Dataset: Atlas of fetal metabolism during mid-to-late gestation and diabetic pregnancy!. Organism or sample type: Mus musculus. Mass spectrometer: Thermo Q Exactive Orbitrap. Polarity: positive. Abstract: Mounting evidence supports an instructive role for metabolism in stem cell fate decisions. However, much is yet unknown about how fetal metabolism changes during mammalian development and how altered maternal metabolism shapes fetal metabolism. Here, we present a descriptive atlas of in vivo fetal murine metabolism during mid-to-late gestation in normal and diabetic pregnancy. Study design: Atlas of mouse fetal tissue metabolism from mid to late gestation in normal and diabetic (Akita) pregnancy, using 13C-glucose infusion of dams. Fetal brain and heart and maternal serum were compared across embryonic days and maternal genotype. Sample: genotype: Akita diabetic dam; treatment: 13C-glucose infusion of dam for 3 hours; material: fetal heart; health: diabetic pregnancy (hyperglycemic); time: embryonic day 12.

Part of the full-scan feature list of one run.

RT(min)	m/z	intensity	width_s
3.33	261.1210	4.9e4	152
3.33	221.0155	4.5e4	47
3.33	248.1700	4.1e4	244
3.33	237.1963	2.6e4	171
3.43	220.0309	5.5e4	28
3.43	479.1922	5.1e4	42
3.43	354.2850	1.9e4	29
3.48	202.1075	2.0e5	57
3.48	258.1086	1.1e5	45
3.48	256.1657	8.1e4	132
3.48	190.0500	4.8e4	82
3.48	97.0402	3.5e4	32
3.48	234.1509	3.3e4	51
3.48	390.2235	3.1e4	41
3.48	206.0813	2.8e4	38
3.48	256.0591	2.6e4	51
3.48	143.1068	1.9e4	51
3.48	434.0389	1.8e4	35
3.48	220.1355	1.6e4	23
3.54	323.1812	1.5e5	45
3.54	276.1808	1.3e5	69
3.54	258.0739	9.7e4	48
3.54	461.2105	8.0e4	39
3.54	134.0272	7.5e4	38
3.54	220.1548	6.7e4	35
3.54	114.0552	4.4e4	35
3.54	261.0289	4.2e4	51
3.54	220.1324	3.2e4	45
3.54	264.0819	2.4e4	29
3.54	178.0357	2.1e4	64
3.54	156.0292	1.8e4	26
3.54	173.0923	1.6e4	48
3.59	453.1877	8.9e4	51
3.59	143.0704	2.1e4	36
3.59	236.1129	2.0e4	61
3.59	98.0236	2.0e4	29
3.64	220.1091	8.9e4	45
3.64	220.1519	7.1e4	51
3.64	246.1145	6.3e4	45
3.64	196.0640	6.2e4	39
3.64	156.0404	4.9e4	26
3.64	221.1155	4.7e4	45
3.64	137.0590	3.2e4	32
3.64	203.1109	2.3e4	38
3.64	178.0534	1.9e4	32
3.64	231.1433	1.6e4	45
3.70	464.2063	9.7e4	60
3.70	184.0970	8.6e4	54
3.70	220.1291	6.9e4	42
3.70	180.0867	5.3e4	42
3.70	313.1757	5.1e4	136
3.70	324.0916	4.7e4	41
3.70	182.0563	3.4e4	39
3.70	167.0451	3.3e4	39
3.70	217.0822	2.6e4	42
3.70	165.0864	2.3e4	41
3.70	126.0665	2.1e4	35
3.70	220.0724	2.1e4	35
3.70	355.1724	2.0e4	13
3.70	213.0523	1.8e4	16
3.70	246.0976	1.8e4	36
3.70	246.1449	1.8e4	51
3.70	245.0955	1.7e4	23
3.75	147.0757	6.6e4	39
3.75	146.1177	5.7e4	48
3.75	220.0336	3.9e4	16
3.75	296.0894	3.8e4	45
3.75	242.1128	3.5e4	42
3.75	115.0869	3.1e4	16
3.75	133.0691	2.9e4	45
3.75	165.0760	2.7e4	42
3.75	446.1954	2.6e4	41
3.75	220.1621	2.5e4	32
3.75	210.1442	2.1e4	13
3.75	115.1233	1.9e4	67
3.75	347.1497	1.9e4	20
3.75	462.2137	1.6e4	20
3.75	434.3343	1.6e4	23
3.75	498.1653	1.5e4	26
3.75	173.0810	1.5e4	16
3.75	231.1341	1.5e4	23
3.81	199.1569	2.3e5	26
3.81	182.1025	5.3e4	51
3.81	250.1286	3.2e4	48
3.81	325.1540	2.9e4	29
3.81	186.0762	2.6e4	55
3.81	255.1447	2.6e4	42
3.81	236.1300	2.3e4	23
3.81	282.0738	2.3e4	48
3.81	253.0932	1.8e4	36
3.81	259.1290	1.5e4	16
3.81	234.1702	1.4e4	23
3.86	200.2375	1.0e5	39
3.86	218.1025	5.2e4	45
3.86	168.0326	4.7e4	26
3.86	90.0556	4.3e4	45
3.86	171.0765	3.6e4	45
3.86	175.1079	2.7e4	67
3.86	342.2022	2.5e4	152
3.86	212.0520	2.0e4	29
